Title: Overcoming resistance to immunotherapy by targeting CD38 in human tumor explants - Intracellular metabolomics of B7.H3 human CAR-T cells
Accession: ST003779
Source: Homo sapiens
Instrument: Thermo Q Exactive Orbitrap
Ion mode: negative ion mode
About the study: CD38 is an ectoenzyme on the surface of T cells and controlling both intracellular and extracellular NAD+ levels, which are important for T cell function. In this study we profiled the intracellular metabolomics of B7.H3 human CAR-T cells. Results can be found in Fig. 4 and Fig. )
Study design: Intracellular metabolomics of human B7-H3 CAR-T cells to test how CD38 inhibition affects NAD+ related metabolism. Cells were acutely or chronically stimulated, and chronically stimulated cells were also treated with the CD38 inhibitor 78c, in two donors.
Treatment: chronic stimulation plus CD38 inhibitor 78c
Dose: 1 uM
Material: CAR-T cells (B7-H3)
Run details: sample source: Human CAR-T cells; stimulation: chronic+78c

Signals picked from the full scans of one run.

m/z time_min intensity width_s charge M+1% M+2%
101.024 3.79 4.2e6 10 1 5 -
106.041 3.79 3.3e6 8 1 5 4
154.014 3.79 1.7e6 16 1 7 -
99.009 3.86 3.1e6 13 1 4 -
94.980 3.92 2.1e7 17 - - -
169.062 3.98 3.2e6 31 1 7 -
128.035 4.04 2.1e6 9 - - -
245.030 4.08 2.4e6 21 1 10 -
106.041 4.09 5.1e6 6 1 6 -
121.052 4.09 1.9e6 3 - - -
229.082 4.09 1.5e6 34 - - -
107.036 4.11 4.1e6 6 - - -
172.958 4.11 3.0e6 6 - - -
127.003 4.11 2.3e6 20 - - -
132.056 4.11 2.1e6 5 - - -
166.054 4.11 2.1e6 225 - - -
145.052 4.11 1.9e6 3 - - -
232.924 4.11 1.6e6 3 - - -
163.062 4.11 1.5e6 3 - - -
230.066 4.13 2.4e6 15 1 9 -
153.067 4.15 1.8e7 30 1 8 1
123.056 4.17 2.6e7 31 1 7 -
94.980 4.17 2.1e7 5 - - -
183.077 4.17 2.8e6 35 1 9 -
121.040 4.19 5.4e6 32 1 7 -
94.980 4.23 2.2e7 8 - - -
255.062 4.23 1.2e7 32 1 11 1
135.056 4.23 6.8e6 56 1 8 -
511.131 4.23 4.8e6 25 1 23 5
111.008 4.23 3.1e6 21 - - -
147.030 4.29 3.0e6 17 - - -
154.998 4.31 2.1e6 19 1 8 -
75.009 4.36 2.2e6 20 - - -
141.067 4.42 1.5e6 19 - - -
87.009 4.44 1.5e6 27 - - -
175.024 4.50 1.1e7 6 - - -
106.041 4.50 1.0e7 5 - - -
107.036 4.50 8.3e6 5 1 4 -
145.052 4.50 4.8e6 5 - - -
132.057 4.50 4.5e6 5 - - -
